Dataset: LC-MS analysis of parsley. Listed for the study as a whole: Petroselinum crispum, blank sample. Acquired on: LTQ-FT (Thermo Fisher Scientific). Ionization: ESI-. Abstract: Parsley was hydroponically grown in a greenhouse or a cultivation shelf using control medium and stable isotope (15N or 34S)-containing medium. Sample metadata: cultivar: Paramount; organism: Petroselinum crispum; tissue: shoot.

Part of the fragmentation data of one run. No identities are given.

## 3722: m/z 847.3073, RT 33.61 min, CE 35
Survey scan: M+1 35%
Major, 40-100% | 423.142, 424.331
Moderate, 10-40% | 804.417
Minor, 0-10% | 476.214, 550.436, 562.331, 600.161, 729.660, 758.623, 776.073, 800.075, 811.001, 830.189

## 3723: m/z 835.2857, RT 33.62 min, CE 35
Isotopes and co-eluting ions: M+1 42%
Major, 40-100% | 423.284
Minor, 0-10% | 402.230, 411.486, 617.003, 804.332, 817.397

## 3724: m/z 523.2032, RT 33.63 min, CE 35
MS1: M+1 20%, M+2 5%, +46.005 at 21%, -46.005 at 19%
Major, 40-100% | 477.073
Moderate, 10-40% | 285.079, 479.180, 505.108
Minor, 0-10% | 257.237, 329.228, 343.207, 359.216, 361.034, 463.193, 478.082

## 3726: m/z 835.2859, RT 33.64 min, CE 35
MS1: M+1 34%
Major, 40-100% | 423.211
Minor, 0-10% | 410.906, 598.763, 712.721, 737.119, 745.952, 746.883, 766.187, 805.503

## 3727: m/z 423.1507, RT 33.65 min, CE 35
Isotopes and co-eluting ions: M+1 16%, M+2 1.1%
Major, 40-100% | 364.104, 406.150
Moderate, 10-40% | 131.096, 156.995, 173.043, 173.989, 174.980, 176.020, 363.317, 365.172, 407.166
Minor, 0-10% | 128.997, 143.052, 158.000, 161.049, 176.943, 191.026, 193.128, 216.126, 235.003, 293.187, 297.263, 306.293, 307.254, 336.189, 362.253, 388.199, 389.332

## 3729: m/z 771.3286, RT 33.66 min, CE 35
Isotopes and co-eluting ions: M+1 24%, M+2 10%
Major, 40-100% | 423.426, 591.063, 604.106, 609.289, 711.325, 727.225
Moderate, 10-40% | 253.061, 303.781, 308.061, 368.956, 411.100, 441.207, 445.355, 477.109, 479.060, 489.537, 518.296, 523.330, 537.087, 606.525, 622.842, 642.673, 650.962, 652.095, 654.313, 740.956, 749.058, 750.403

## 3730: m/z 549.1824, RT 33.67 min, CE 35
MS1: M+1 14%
Major, 40-100% | 341.237, 463.200, 505.147
Moderate, 10-40% | 179.067, 502.836
Minor, 0-10% | 502.175, 531.246

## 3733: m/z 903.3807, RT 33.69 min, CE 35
Major, 40-100% | 479.197, 668.977
Moderate, 10-40% | 346.270, 408.098, 423.002, 425.496, 477.269, 480.285, 523.901, 594.095, 655.268, 705.810

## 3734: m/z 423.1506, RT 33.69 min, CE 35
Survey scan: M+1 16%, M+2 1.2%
Major, 40-100% | 364.143, 406.272
Moderate, 10-40% | 156.954, 173.019, 173.976, 174.993, 175.941, 362.346, 363.244, 365.252, 407.228
Minor, 0-10% | 129.068, 143.154, 145.100, 158.117, 177.083, 191.153, 214.897, 216.212, 235.121, 293.324, 297.276, 306.207, 307.288, 336.167, 388.188, 389.197, 405.667

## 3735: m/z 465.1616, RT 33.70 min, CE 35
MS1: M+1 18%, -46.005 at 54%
Major, 40-100% | 419.232
Moderate, 10-40% | 285.297, 303.031, 331.051, 333.129, 447.350
Minor, 0-10% | 235.964, 243.077, 247.185, 273.119, 276.184, 330.067, 332.093, 344.392, 348.999, 373.337, 411.293, 417.141, 422.008, 428.985, 443.442, 446.188

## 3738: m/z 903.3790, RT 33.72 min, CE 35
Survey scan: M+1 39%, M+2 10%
Major, 40-100% | 477.101, 624.779, 696.729, 727.261
Moderate, 10-40% | 479.148, 672.278

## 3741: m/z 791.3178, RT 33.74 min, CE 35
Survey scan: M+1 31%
Major, 40-100% | 423.203
Moderate, 10-40% | 287.114, 367.051, 411.240, 467.090, 485.776, 585.425, 606.246, 659.432, 717.398, 745.673, 747.275, 755.038, 760.351, 766.705, 772.410, 773.356
Minor, 0-10% | 417.243, 482.827, 513.255, 576.958, 587.358, 629.123, 694.888, 719.104, 728.428, 732.906, 756.041

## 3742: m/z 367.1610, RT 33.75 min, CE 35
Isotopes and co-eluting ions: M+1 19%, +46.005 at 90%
Major, 40-100% | 235.090
Moderate, 10-40% | 161.050

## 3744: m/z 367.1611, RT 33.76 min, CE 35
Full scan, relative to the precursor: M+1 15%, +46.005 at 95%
Major, 40-100% | 235.168
Moderate, 10-40% | 161.055

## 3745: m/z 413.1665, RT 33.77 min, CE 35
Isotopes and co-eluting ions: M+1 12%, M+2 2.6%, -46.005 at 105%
Major, 40-100% | 367.310
Moderate, 10-40% | 137.002
Minor, 0-10% | 145.013, 179.191, 188.075, 233.169, 245.869, 284.920, 293.149, 323.146, 325.036, 366.663, 368.343, 369.252, 371.204, 395.196

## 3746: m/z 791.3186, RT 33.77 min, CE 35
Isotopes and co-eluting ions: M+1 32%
Major, 40-100% | 423.438, 747.217, 773.466
Moderate, 10-40% | 363.086, 376.994, 387.291, 424.753, 491.330, 497.532, 540.234, 560.308, 568.566, 625.446, 655.127, 658.307, 729.460, 733.584, 744.737, 746.204, 753.057, 768.828, 771.512, 772.619, 781.500
Minor, 0-10% | 445.355, 519.187, 675.433, 700.905

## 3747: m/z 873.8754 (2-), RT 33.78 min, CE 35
Major, 40-100% | 855.812
Moderate, 10-40% | 689.820, 698.896, 786.790, 833.952, 842.867, 846.873, 856.452, 1380.425
Minor, 0-10% | 423.327, 707.327, 737.937, 777.884, 851.991, 1398.426

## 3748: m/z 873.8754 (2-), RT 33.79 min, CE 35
Major, 40-100% | 856.098
Moderate, 10-40% | 698.763, 787.008, 843.104
Minor, 0-10% | 689.979, 699.502, 707.296, 777.814, 833.831, 834.576, 847.076, 856.911, 1380.485, 1381.552

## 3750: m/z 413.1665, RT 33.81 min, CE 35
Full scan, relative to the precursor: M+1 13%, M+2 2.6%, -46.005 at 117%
Major, 40-100% | 367.237
Moderate, 10-40% | 137.047, 323.040, 395.120
Minor, 0-10% | 150.083, 233.083, 279.953, 292.096, 325.748, 349.411

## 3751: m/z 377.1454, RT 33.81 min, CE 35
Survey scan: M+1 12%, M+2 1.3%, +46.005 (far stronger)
Major, 40-100% | 215.164
Moderate, 10-40% | 141.069
Minor, 0-10% | 123.062, 153.141, 171.135, 179.066, 197.054, 359.259

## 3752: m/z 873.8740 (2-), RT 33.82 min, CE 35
Major, 40-100% | 855.892
Moderate, 10-40% | 689.873, 698.864, 786.798, 842.780, 846.886, 1380.404
Minor, 0-10% | 313.129, 667.909, 707.253, 737.946, 777.862, 833.935, 851.953, 1398.426

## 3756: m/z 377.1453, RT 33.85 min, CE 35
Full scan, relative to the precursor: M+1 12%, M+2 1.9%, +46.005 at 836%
Major, 40-100% | 215.043
Moderate, 10-40% | 141.075
Minor, 0-10% | 123.119, 153.123, 171.163, 197.130, 359.209

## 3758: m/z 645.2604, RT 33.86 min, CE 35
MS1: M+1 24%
Major, 40-100% | 469.295, 627.243
Moderate, 10-40% | 307.238
Minor, 0-10% | 451.251, 565.241, 583.486, 585.151, 609.274

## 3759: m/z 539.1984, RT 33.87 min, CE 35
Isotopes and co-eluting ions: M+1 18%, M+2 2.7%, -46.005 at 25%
Major, 40-100% | 493.237
Moderate, 10-40% | 377.140, 478.959, 521.344
Minor, 0-10% | 215.166, 317.255, 341.154, 359.164, 477.165, 485.154, 495.085

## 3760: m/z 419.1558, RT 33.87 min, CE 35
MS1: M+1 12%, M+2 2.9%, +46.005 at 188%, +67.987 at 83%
Major, 40-100% | 161.006, 257.040
Moderate, 10-40% | 179.121, 239.245, 401.259
Minor, 0-10% | 131.071, 142.939, 159.088, 213.096, 221.153, 290.185, 358.279, 373.305, 375.121

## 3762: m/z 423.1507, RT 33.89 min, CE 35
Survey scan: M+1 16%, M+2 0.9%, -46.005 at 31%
Major, 40-100% | 363.254, 405.177
Moderate, 10-40% | 157.084, 172.985, 175.051, 377.231
Minor, 0-10% | 128.971, 130.934, 142.969, 160.953, 179.013, 191.043, 193.211, 215.243, 256.221, 260.225, 261.156, 305.160, 335.181, 361.293, 376.304, 387.221

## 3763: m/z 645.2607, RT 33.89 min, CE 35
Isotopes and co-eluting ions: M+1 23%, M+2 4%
Major, 40-100% | 469.341, 627.307
Moderate, 10-40% | 307.246, 451.327, 585.301
Minor, 0-10% | 565.274, 609.224

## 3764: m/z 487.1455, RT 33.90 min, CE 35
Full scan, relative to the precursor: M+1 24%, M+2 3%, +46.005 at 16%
Major, 40-100% | 163.084
Minor, 0-10% | 323.136, 469.283

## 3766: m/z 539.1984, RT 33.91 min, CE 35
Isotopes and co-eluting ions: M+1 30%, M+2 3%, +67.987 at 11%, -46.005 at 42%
Major, 40-100% | 493.185
Moderate, 10-40% | 377.163, 495.279, 520.426, 521.258
Minor, 0-10% | 215.182, 238.993, 297.212, 317.176, 341.279, 359.029, 363.298, 389.236, 407.389, 423.191, 449.168, 477.188, 479.302, 485.177, 494.187, 497.273, 503.188, 505.263

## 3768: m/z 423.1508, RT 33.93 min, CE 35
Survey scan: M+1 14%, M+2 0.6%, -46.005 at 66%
Major, 40-100% | 363.137, 405.266
Moderate, 10-40% | 157.021, 173.035, 174.991, 305.078
Minor, 0-10% | 130.995, 142.981, 160.835, 191.032, 193.134, 214.868, 235.076, 247.082, 261.200, 335.299, 343.375, 361.299, 377.301, 379.061, 387.199, 403.924

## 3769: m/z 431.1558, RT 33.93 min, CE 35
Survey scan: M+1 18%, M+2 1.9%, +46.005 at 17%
Major, 40-100% | 148.997, 299.164
Moderate, 10-40% | 130.947, 191.019
Minor, 0-10% | 124.952, 137.039, 143.083, 160.911, 178.986, 220.796, 233.052, 251.044, 269.074, 293.147, 384.917, 387.087, 413.330

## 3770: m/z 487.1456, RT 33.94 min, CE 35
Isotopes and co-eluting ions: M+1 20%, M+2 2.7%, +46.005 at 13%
Major, 40-100% | 163.049
Minor, 0-10% | 221.152, 323.120, 469.289

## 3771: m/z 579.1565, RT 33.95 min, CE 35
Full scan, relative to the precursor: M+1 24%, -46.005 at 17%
Major, 40-100% | 417.191, 447.222, 561.253
Moderate, 10-40% | 177.051, 218.924, 231.018, 241.089, 249.217, 285.126, 373.198, 399.207, 403.252, 429.299, 533.274, 534.977
Minor, 0-10% | 179.054, 186.971, 205.016, 225.110, 267.137, 288.989, 355.266, 402.216, 445.157, 488.761, 495.337, 532.296, 543.166

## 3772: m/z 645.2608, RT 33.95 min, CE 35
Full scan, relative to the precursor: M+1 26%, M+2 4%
Major, 40-100% | 469.227, 470.288, 627.284, 628.321
Moderate, 10-40% | 307.293, 451.243, 452.212, 586.299, 602.078, 610.417
Minor, 0-10% | 308.267, 413.179, 483.538, 487.144, 539.422, 565.473, 566.433, 584.802, 585.613

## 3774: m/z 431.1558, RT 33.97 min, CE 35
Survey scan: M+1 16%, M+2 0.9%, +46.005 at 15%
Major, 40-100% | 149.025, 299.173
Moderate, 10-40% | 130.965, 190.969
Minor, 0-10% | 143.035, 160.880, 179.031, 220.843, 233.042, 250.974, 292.913, 413.281

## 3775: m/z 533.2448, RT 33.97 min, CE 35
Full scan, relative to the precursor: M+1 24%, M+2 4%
Major, 40-100% | 487.337
Moderate, 10-40% | 337.221, 355.127
Minor, 0-10% | 192.878, 357.138, 489.131, 497.265

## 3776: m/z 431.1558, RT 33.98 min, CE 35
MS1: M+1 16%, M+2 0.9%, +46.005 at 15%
Major, 40-100% | 148.878, 299.084
Moderate, 10-40% | 131.031, 191.003
Minor, 0-10% | 125.054, 142.905, 160.872, 179.046, 220.983, 233.197, 251.165, 293.076, 300.229

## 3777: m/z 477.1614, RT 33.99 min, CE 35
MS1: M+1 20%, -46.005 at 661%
Major, 40-100% | 152.980, 315.286, 345.091, 459.306
Moderate, 10-40% | 161.092, 180.091, 293.110, 297.252, 309.211, 333.139, 337.172, 388.917, 394.272, 431.023, 433.392, 443.714, 450.380, 460.210
Minor, 0-10% | 148.914, 164.929, 233.214, 275.194, 316.171, 397.214, 414.218, 416.996, 435.525, 457.994

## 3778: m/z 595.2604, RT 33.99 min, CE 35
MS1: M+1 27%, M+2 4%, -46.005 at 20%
Major, 40-100% | 549.339
Minor, 0-10% | 577.338

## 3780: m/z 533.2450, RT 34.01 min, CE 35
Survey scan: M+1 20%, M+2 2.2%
Major, 40-100% | 487.263

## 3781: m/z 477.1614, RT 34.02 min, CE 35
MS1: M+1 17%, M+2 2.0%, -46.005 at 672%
Major, 40-100% | 153.033, 345.166, 397.146, 415.040, 459.300
Moderate, 10-40% | 163.148, 167.061, 191.129, 193.154, 245.012, 297.160, 306.971, 315.259, 339.172, 355.231, 389.732, 399.378, 423.132, 431.048, 440.039, 441.754
Minor, 0-10% | 144.031, 203.153, 253.141, 337.110, 351.101, 406.251, 457.243

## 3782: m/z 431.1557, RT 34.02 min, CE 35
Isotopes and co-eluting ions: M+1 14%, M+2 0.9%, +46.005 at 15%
Major, 40-100% | 148.894, 299.071
Moderate, 10-40% | 130.966, 179.032, 191.023, 300.229
Minor, 0-10% | 124.952, 143.010, 149.941, 160.849, 192.142, 233.103, 250.995, 293.139

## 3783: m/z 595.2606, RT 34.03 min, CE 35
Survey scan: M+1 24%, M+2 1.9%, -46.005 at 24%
Major, 40-100% | 549.350
Minor, 0-10% | 551.306

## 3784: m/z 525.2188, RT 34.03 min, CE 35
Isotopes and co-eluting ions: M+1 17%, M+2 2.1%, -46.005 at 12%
Major, 40-100% | 481.255, 509.243
Moderate, 10-40% | 347.342, 351.374, 365.278, 467.382
Minor, 0-10% | 175.113, 336.090, 337.046, 447.152, 465.377, 469.266, 491.270, 508.546

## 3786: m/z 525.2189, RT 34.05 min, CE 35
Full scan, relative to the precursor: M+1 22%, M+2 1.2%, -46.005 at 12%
Major, 40-100% | 335.147, 507.226
Moderate, 10-40% | 175.003, 275.105, 349.386, 464.961, 479.373, 506.488
Minor, 0-10% | 156.937, 478.111, 489.297, 495.292

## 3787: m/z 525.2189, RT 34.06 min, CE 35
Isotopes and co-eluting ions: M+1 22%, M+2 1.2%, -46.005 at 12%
Major, 40-100% | 481.300
Moderate, 10-40% | 336.172, 347.285, 351.320, 365.220, 467.340, 509.320
Minor, 0-10% | 160.983, 175.080, 274.892, 320.828, 335.119, 337.137, 491.455, 508.303

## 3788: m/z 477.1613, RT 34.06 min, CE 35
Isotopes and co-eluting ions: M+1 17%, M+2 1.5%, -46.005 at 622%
Major, 40-100% | 219.144, 388.252, 419.240, 432.337, 434.492
Moderate, 10-40% | 149.055, 162.074, 166.135, 182.967, 187.808, 190.932, 208.178, 232.244, 247.938, 284.073, 294.179, 315.909, 345.204, 346.114, 358.132, 390.166, 398.481, 400.328, 416.342, 430.121, 433.073, 435.393, 461.315

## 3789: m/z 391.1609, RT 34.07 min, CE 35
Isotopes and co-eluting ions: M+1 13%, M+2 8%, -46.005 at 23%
Major, 40-100% | 331.222
Moderate, 10-40% | 114.909, 167.095, 226.987, 229.104, 271.200, 345.197, 347.298, 361.055, 373.418
Minor, 0-10% | 144.900, 228.127, 319.275, 327.278, 329.310, 343.038, 349.016, 359.418

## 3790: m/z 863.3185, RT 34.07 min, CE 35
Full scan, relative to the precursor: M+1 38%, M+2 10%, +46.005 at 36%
Major, 40-100% | 777.299, 819.186, 845.443
Moderate, 10-40% | 273.213, 430.209, 431.215, 482.121, 682.252, 683.414, 687.001, 801.223, 803.285, 833.003, 833.786
Minor, 0-10% | 307.223, 545.896, 674.412, 742.290, 757.351

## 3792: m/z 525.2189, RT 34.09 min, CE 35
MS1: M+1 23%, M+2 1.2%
Major, 40-100% | 335.196, 507.273
Moderate, 10-40% | 174.967, 464.417, 465.302, 479.236, 489.082, 506.504
Minor, 0-10% | 157.002, 172.893, 275.124, 337.151, 349.294, 362.309, 419.405, 445.313

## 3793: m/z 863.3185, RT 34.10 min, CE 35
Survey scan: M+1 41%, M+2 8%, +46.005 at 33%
Major, 40-100% | 405.070, 431.460, 456.322, 457.218, 603.379, 659.170, 803.200, 815.500, 819.307, 833.646
Moderate, 10-40% | 354.125, 455.332, 473.133, 485.240, 581.569, 604.978, 640.361, 642.072, 687.332, 740.625, 749.687, 777.149, 830.197, 844.643
